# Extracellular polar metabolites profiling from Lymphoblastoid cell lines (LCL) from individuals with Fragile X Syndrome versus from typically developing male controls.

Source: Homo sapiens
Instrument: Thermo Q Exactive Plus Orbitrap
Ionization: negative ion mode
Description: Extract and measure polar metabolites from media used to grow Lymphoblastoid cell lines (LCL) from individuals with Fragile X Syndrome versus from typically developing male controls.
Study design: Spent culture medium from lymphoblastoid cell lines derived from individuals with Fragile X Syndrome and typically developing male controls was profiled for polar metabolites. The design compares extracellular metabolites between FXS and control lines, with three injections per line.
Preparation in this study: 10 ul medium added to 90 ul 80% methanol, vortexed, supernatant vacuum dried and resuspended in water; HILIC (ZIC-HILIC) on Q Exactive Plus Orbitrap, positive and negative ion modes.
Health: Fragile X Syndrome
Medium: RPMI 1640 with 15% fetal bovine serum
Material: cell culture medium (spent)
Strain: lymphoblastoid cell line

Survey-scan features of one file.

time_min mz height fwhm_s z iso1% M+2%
5.17 321.122 7.0e4 4 - - -
5.17 306.111 7.0e4 4 - - -
5.17 291.111 6.8e4 6 - - -
5.17 333.122 6.7e4 4 - - -
5.17 297.111 6.7e4 4 - - -
5.17 312.121 6.5e4 4 - - -
5.17 279.084 6.3e4 4 - - -
5.17 265.084 6.3e4 4 - - -
5.17 324.121 5.9e4 4 - - -
5.17 281.127 5.9e4 4 - - -
5.17 284.090 5.8e4 4 - - -
5.17 283.095 5.4e4 4 - - -
5.17 245.115 5.2e4 4 - - -
5.17 242.873 4.9e4 4 - - -
5.17 343.095 4.9e4 3 - - -
5.17 236.870 4.8e4 4 - - -
5.17 320.101 4.8e4 4 - - -
5.17 251.069 4.3e4 4 - - -
5.17 229.073 6.8e4 6 - - -
5.17 296.126 6.7e4 6 - - -
5.19 227.105 4.0e5 3 - - -
5.19 241.084 3.7e5 4 - - -
5.19 243.100 3.3e5 5 1 20 -
5.19 200.057 3.3e5 4 - - -
5.19 158.035 3.2e5 4 - - -
5.19 174.078 3.2e5 6 - - -
5.19 239.105 3.2e5 4 - - -
5.19 255.100 3.2e5 5 - - -
5.19 240.089 2.8e5 4 - - -
5.19 269.115 2.7e5 4 - - -
5.19 224.094 2.6e5 3 - - -
5.19 232.084 2.6e5 4 - - -
5.19 226.073 2.6e5 3 - - -
5.19 230.104 2.5e5 4 - - -
5.19 229.084 2.5e5 4 - - -
5.19 242.104 2.4e5 5 - - -
5.19 251.105 2.2e5 4 - - -
5.19 267.100 2.2e5 4 - - -
5.19 282.111 2.1e5 3 - - -
5.19 223.073 2.0e5 6 - - -
5.19 222.078 1.9e5 4 - - -
5.19 253.084 1.9e5 5 - - -
5.19 264.100 1.8e5 4 - - -
5.19 227.093 1.8e5 4 - - -
5.19 252.100 1.8e5 6 - - -
5.19 253.121 1.7e5 4 - - -
5.19 230.068 1.7e5 4 - - -
5.19 241.120 1.7e5 4 - - -
5.19 193.072 1.6e5 6 - - -
5.19 244.084 1.6e5 3 - - -
5.19 257.115 1.6e5 6 - - -
5.19 294.111 1.5e5 4 - - -
5.19 231.088 1.5e5 3 - - -
5.19 265.120 1.5e5 3 - - -
5.19 279.100 1.5e5 4 - - -
5.19 254.105 1.4e5 4 - - -
5.19 231.100 1.4e5 4 - - -
5.19 273.111 1.3e5 4 - - -
5.19 226.109 1.3e5 4 - - -
5.19 244.120 1.3e5 4 - - -
5.19 238.084 1.3e5 3 - - -
5.19 268.095 1.3e5 4 - - -
5.19 249.089 1.3e5 4 - - -
5.19 260.116 1.2e5 4 - - -
5.19 234.099 1.2e5 4 - - -
5.19 239.069 1.2e5 4 - - -
5.19 235.073 1.2e5 4 - - -
5.19 271.131 1.2e5 4 - - -
5.19 259.095 1.2e5 4 - - -
5.19 228.100 1.2e5 4 - - -
5.19 257.079 1.1e5 4 - - -
5.19 270.110 1.1e5 4 - - -
5.19 227.068 1.1e5 4 - - -
5.19 248.115 1.1e5 4 - - -
5.19 276.100 1.1e5 4 - - -
5.19 300.121 1.0e5 4 - - -
5.19 250.109 1.0e5 4 - - -
5.19 292.132 1.0e5 4 - - -
5.19 221.104 9.8e4 4 - - -
5.19 221.067 9.7e4 4 - - -
5.19 256.120 9.3e4 6 - - -
5.19 292.096 9.3e4 4 - - -
5.19 256.084 9.3e4 10 - - -
5.19 250.084 9.3e4 4 - - -
5.19 263.105 9.3e4 6 - - -
5.19 286.106 9.2e4 4 - - -
5.19 246.099 9.1e4 9 - - -
5.19 271.095 9.1e4 6 - - -
5.19 285.111 9.0e4 4 - - -
5.19 236.078 8.9e4 4 - - -
5.19 242.068 8.9e4 6 - - -
5.19 254.116 8.5e4 6 - - -
5.19 308.126 8.5e4 4 - - -
5.19 233.068 8.4e4 4 - - -
5.19 280.132 8.3e4 4 - - -
5.19 252.073 7.7e4 4 - - -
5.19 232.120 7.7e4 4 - - -
5.19 236.094 7.7e4 6 - - -
5.19 238.073 7.5e4 6 - - -
5.19 221.057 7.5e4 6 - - -
5.19 224.057 7.3e4 6 - - -
5.19 234.063 7.1e4 4 - - -
5.19 242.115 6.7e4 4 - - -
5.21 97.057 2.1e5 10 - - -
5.21 509.648 8.4e4 4 - - -
5.21 228.053 7.9e4 4 - - -
5.24 171.946 2.9e5 14 - - -
5.24 240.100 9.7e4 9 - - -
5.24 295.131 9.5e4 7 - - -
5.24 304.142 7.6e4 4 - - -
5.26 272.020 1.3e5 10 - - -
5.26 379.097 1.2e5 4 - - -
5.26 227.093 1.1e5 4 - - -
5.26 233.154 8.1e4 4 - - -
5.26 273.111 7.1e4 4 - - -
5.29 226.083 3.9e5 13 - - -
5.29 89.011 3.2e5 9 - - -
5.29 223.073 1.8e5 4 - - -
5.29 257.115 1.3e5 4 - - -
5.29 278.116 1.1e5 7 - - -
5.29 231.088 1.0e5 4 - - -
5.29 230.068 9.2e4 4 - - -
5.29 242.068 9.1e4 4 - - -
5.31 687.201 1.1e5 4 - - -
5.33 244.084 1.2e5 4 - - -
5.33 249.089 9.4e4 4 - - -
5.33 255.064 9.3e4 6 - - -
5.33 401.899 9.2e4 4 - - -
5.33 222.063 8.6e4 4 - - -
5.33 235.134 8.2e4 4 - - -
5.36 115.019 3.7e5 13 - - -
5.36 73.028 1.9e5 14 - - -
5.36 221.068 7.4e4 4 - - -
5.38 339.095 9.7e4 4 - - -
5.41 637.027 9.3e4 4 - - -
5.41 312.995 9.1e4 4 - - -
5.43 95.024 3.5e5 10 - - -
5.43 198.903 1.7e5 7 - - -
5.43 204.017 1.4e5 11 - - -
5.43 311.998 1.3e5 7 - - -
5.43 171.102 1.2e5 11 - - -
5.43 248.007 9.4e4 5 - - -
5.43 231.100 6.0e4 4 - - -
5.43 236.079 5.8e4 4 - - -
5.43 321.122 5.5e4 4 - - -
5.43 222.063 5.0e4 4 - - -
5.43 279.085 4.5e4 6 - - -
5.43 316.890 4.5e4 16 - - -
5.43 313.994 4.5e4 7 - - -
5.43 276.039 4.4e4 9 - - -
5.43 291.085 4.3e4 4 - - -
5.43 319.143 4.1e4 4 - - -
5.43 240.108 4.0e4 4 - - -
5.43 254.089 4.0e4 4 - - -
5.43 256.095 4.0e4 16 - - -
5.43 316.921 4.7e4 10 - - -
5.45 162.913 2.5e5 7 - - -
5.45 74.023 2.3e5 13 - - -
5.45 396.087 1.5e5 9 - - -
5.45 317.102 1.3e5 9 - - -
5.45 231.943 1.2e5 5 - - -
5.45 159.918 1.1e5 9 - - -
5.45 235.953 9.4e4 3 - - -
5.45 102.055 9.3e4 9 - - -
5.45 245.111 7.2e4 13 - - -
5.45 270.100 5.6e4 4 - - -
5.45 343.100 5.4e4 3 - - -
5.45 225.926 4.1e4 9 - - -
5.48 131.083 1.1e5 10 - - -
5.48 319.097 6.5e4 9 - - -
5.48 234.995 5.5e4 6 - - -
5.50 685.201 3.4e5 26 - - -
5.50 112.050 1.2e5 16 - - -
5.50 185.154 9.9e4 10 - - -
5.50 132.090 8.6e4 9 - - -
5.50 319.598 6.8e4 13 - - -
5.50 123.044 6.0e4 6 - - -
5.50 320.100 5.7e4 9 - - -
5.50 237.871 4.7e4 7 - - -
5.50 222.063 4.3e4 3 - - -
5.52 117.927 2.6e5 14 - - -
5.52 136.890 1.2e5 11 - - -
5.52 157.086 1.1e5 11 - - -
5.52 90.029 8.5e4 6 - - -
5.52 105.988 7.5e4 7 - - -
5.52 78.965 6.9e4 10 - - -
5.52 136.998 6.3e4 6 - - -
5.52 255.088 4.5e4 4 - - -
5.53 364.038 5.9e4 7 - - -
5.55 342.097 4.0e5 13 2 44 -
5.55 333.091 2.8e5 17 1 27 -
5.55 110.999 6.6e4 6 - - -
5.55 515.062 5.0e4 6 - - -
5.55 524.976 4.9e4 11 - - -
5.55 289.102 4.7e4 19 - - -
5.57 87.044 1.5e5 20 - - -
5.57 466.074 1.2e5 20 - - -
5.57 272.883 1.0e5 23 - - -
5.57 301.042 9.3e4 10 - - -
5.57 116.070 8.9e4 10 - - -
5.57 509.146 7.2e4 44 - - -
5.57 314.993 4.5e4 16 - - -
5.57 249.077 4.1e4 7 - - -
5.60 100.932 3.6e5 9 - - -
5.60 195.905 1.6e5 17 - - -
5.60 110.023 1.6e5 37 - - -
5.60 227.948 1.1e5 16 - - -
5.60 112.984 1.1e5 11 - - -
5.60 180.988 1.1e5 16 - - -
5.60 226.830 9.1e4 16 - - -
5.60 242.068 7.2e4 4 - - -
5.60 221.104 7.1e4 4 - - -
5.60 228.052 6.9e4 4 - - -
5.60 254.935 5.1e4 4 - - -
5.60 274.094 4.7e4 4 - - -
5.62 225.089 3.3e5 9 - - -
5.62 217.083 3.0e5 18 - - -
5.62 183.970 2.1e5 17 - - -
5.62 214.073 1.7e5 9 - - -
5.62 581.109 1.6e5 18 - - -
5.62 178.061 1.4e5 6 - - -
5.62 229.084 1.3e5 21 - - -
5.62 223.073 1.1e5 16 - - -
5.62 227.104 1.0e5 6 - - -
5.62 244.083 8.8e4 4 - - -
5.62 442.040 8.0e4 9 - - -
5.62 244.120 7.1e4 6 - - -
5.62 227.068 6.9e4 4 - - -
5.62 317.127 6.9e4 4 - - -
5.62 281.116 6.8e4 4 - - -
5.62 280.132 6.8e4 6 - - -
5.62 305.127 6.6e4 4 - - -
5.62 271.095 6.2e4 4 - - -
5.62 224.057 6.2e4 4 - - -
5.62 221.067 6.1e4 4 - - -
5.62 254.116 5.7e4 6 - - -
5.62 238.084 5.6e4 10 - - -
5.62 246.063 5.4e4 4 - - -
5.62 271.131 5.3e4 4 - - -
5.62 278.079 4.6e4 6 - - -
5.62 237.089 1.6e5 15 - - -
5.62 310.106 4.7e4 4 - - -
5.64 128.019 3.7e5 11 - - -
5.64 114.018 2.5e5 41 - - -
5.64 265.148 1.8e5 14 - - -
5.64 85.028 1.4e5 14 - - -
5.64 84.044 1.3e5 18 - - -
5.64 245.945 9.4e4 14 - - -
5.64 222.078 8.2e4 4 - - -
5.64 247.993 5.1e4 4 - - -
5.64 443.040 4.5e4 4 - - -
5.67 182.963 2.2e5 125 - - -
5.67 267.073 2.1e5 13 - - -
5.67 155.009 1.9e5 11 - - -
5.67 97.057 1.4e5 9 - - -
5.67 221.104 8.6e4 6 - - -
5.67 243.955 8.4e4 7 - - -
5.67 408.090 6.9e4 13 - - -
5.67 231.088 5.9e4 4 - - -
5.67 339.123 1.3e5 17 1 15 -
5.69 280.063 2.7e5 18 - - -
5.69 205.159 1.8e5 19 - - -
5.69 181.954 1.7e5 13 - - -
5.69 139.050 1.7e5 23 - - -
5.69 312.998 1.0e5 14 - - -
5.69 295.034 1.0e5 17 - - -
5.69 108.044 6.8e4 7 - - -
5.71 173.082 4.0e5 23 - - -
5.71 184.062 3.3e5 18 - - -
5.71 96.008 3.1e5 34 - - -
5.71 146.054 3.0e5 4 - - -
5.71 183.067 2.9e5 4 - - -
5.71 164.045 2.6e5 9 - - -
5.71 108.038 2.4e5 9 - - -
5.71 191.093 1.9e5 24 - - -
5.71 119.060 1.8e5 4 - - -
5.71 119.034 1.6e5 16 - - -
5.71 96.055 1.4e5 7 - - -
5.71 226.073 1.1e5 10 - - -
5.71 269.212 1.0e5 4 - - -
5.71 240.089 1.0e5 17 - - -
5.71 268.095 8.3e4 4 - - -
5.71 446.058 7.9e4 11 - - -
5.71 270.111 7.1e4 4 - - -
5.71 278.116 6.8e4 17 - - -
5.71 234.872 5.7e4 4 - - -
5.71 238.109 5.5e4 4 - - -
5.71 328.184 5.2e4 4 - - -
5.71 308.127 5.2e4 7 - - -
5.71 247.083 5.1e4 3 - - -
5.71 238.073 5.1e4 6 - - -
5.74 252.100 1.3e5 6 - - -
5.74 253.084 1.3e5 4 - - -
5.74 230.068 9.7e4 15 - - -
5.74 239.068 7.5e4 4 - - -
5.74 296.126 7.4e4 4 - - -
5.74 254.105 6.6e4 6 - - -
5.74 226.109 6.4e4 8 - - -
5.74 641.173 6.0e4 4 - - -
5.74 248.115 6.0e4 6 - - -
5.74 241.120 5.9e4 4 - - -
5.74 227.165 5.7e4 7 - - -
5.74 306.111 5.6e4 4 - - -
5.74 224.057 5.6e4 4 - - -
5.74 223.083 5.5e4 4 - - -
5.74 251.068 5.3e4 4 - - -
5.74 276.100 5.2e4 8 - - -
5.74 294.120 5.0e4 4 - - -
5.74 468.070 4.4e4 18 1 16 -
5.76 315.050 3.4e5 10 1 21 72
5.76 97.058 1.4e5 13 - - -
5.76 259.083 5.0e4 6 - - -
5.76 303.997 4.1e4 6 - - -
5.76 268.998 4.0e4 8 - - -
5.78 128.021 4.1e5 4 - - -
5.78 89.020 4.0e5 7 - - -
5.78 99.924 1.8e5 16 - - -
5.78 283.068 1.3e5 17 - - -
5.78 267.953 1.1e5 11 - - -
5.78 204.017 9.1e4 10 - - -
5.78 411.127 4.5e4 16 - - -
5.78 233.067 4.5e4 4 - - -
5.78 226.092 4.1e4 4 - - -
5.81 116.070 3.2e5 17 - - -
5.81 128.054 1.6e5 6 - - -
5.81 185.111 1.0e5 42 - - -
5.81 238.127 7.1e4 15 - - -
5.81 248.582 6.7e4 4 - - -
5.81 213.185 6.5e4 82 - - -
5.81 317.101 5.3e4 11 - - -
5.81 281.064 4.5e4 17 - - -
5.83 128.082 3.4e5 4 - - -
5.83 89.020 3.0e5 10 - - -
5.83 116.024 2.2e5 21 - - -
5.83 94.003 2.0e5 11 - - -
5.83 108.055 1.8e5 27 - - -
5.83 226.952 1.2e5 11 - - -
5.83 205.072 1.1e5 21 - - -
5.83 176.046 1.0e5 21 - - -
5.83 178.072 8.8e4 13 - - -
5.83 484.031 6.7e4 4 - - -
5.83 245.115 6.5e4 8 - - -
5.83 258.100 6.4e4 4 - - -
5.83 248.007 6.2e4 4 - - -
5.83 260.079 5.5e4 4 - - -
5.83 335.002 5.1e4 7 - - -
5.83 308.099 4.7e4 4 - - -
5.83 99.027 4.5e4 6 - - -
5.85 119.024 4.1e5 17 - - -
5.85 177.077 4.0e5 24 - - -
5.85 146.071 4.0e5 23 - - -
5.85 202.073 4.0e5 11 - - -
5.85 121.040 3.9e5 17 - - -
5.85 146.035 3.9e5 7 - - -
5.85 213.089 3.8e5 11 - - -
5.85 210.078 3.8e5 11 - - -
5.85 160.051 3.3e5 21 - - -
5.85 183.067 3.3e5 11 - - -
5.85 190.073 3.2e5 11 - - -
5.85 133.039 3.2e5 17 - - -
5.85 185.082 3.1e5 13 - - -
5.85 216.089 3.0e5 11 - - -
5.85 158.046 3.0e5 6 - - -
5.85 214.073 2.9e5 20 - - -
5.85 228.088 2.6e5 17 1 17 -
5.85 200.093 2.6e5 18 - - -
5.85 164.045 2.5e5 11 - - -
5.85 161.082 2.5e5 10 - - -
5.85 302.001 2.5e5 23 1 13 -
5.85 188.057 2.4e5 10 - - -
5.85 201.077 2.4e5 11 - - -
5.85 196.062 2.3e5 21 - - -
5.85 117.019 2.3e5 6 - - -
5.85 212.093 2.3e5 13 - - -
5.85 152.045 2.2e5 13 - - -
5.85 165.076 2.1e5 16 - - -
5.85 89.013 2.1e5 13 - - -
5.85 96.055 2.0e5 10 - - -
5.85 123.019 2.0e5 11 - - -
5.85 200.057 1.9e5 9 - - -
5.85 169.051 1.9e5 7 - - -
5.85 211.073 1.9e5 11 - - -
5.85 135.055 1.9e5 21 - - -
5.85 191.057 1.8e5 10 - - -
5.85 199.062 1.8e5 10 - - -
5.85 100.039 1.8e5 91 - - -
5.85 119.060 1.8e5 21 - - -
5.85 155.035 1.8e5 11 - - -
5.85 164.082 1.7e5 21 - - -
5.85 241.084 1.7e5 7 - - -
5.85 147.030 1.7e5 6 - - -
5.85 142.040 1.7e5 10 - - -
5.85 166.061 1.7e5 11 - - -
5.85 162.077 1.6e5 21 - - -
5.85 193.072 1.5e5 10 - - -
5.85 172.051 1.5e5 7 - - -
5.85 151.050 1.4e5 17 - - -
5.85 178.061 1.4e5 11 - - -
5.85 112.050 1.4e5 17 - - -
5.85 158.035 1.4e5 21 - - -
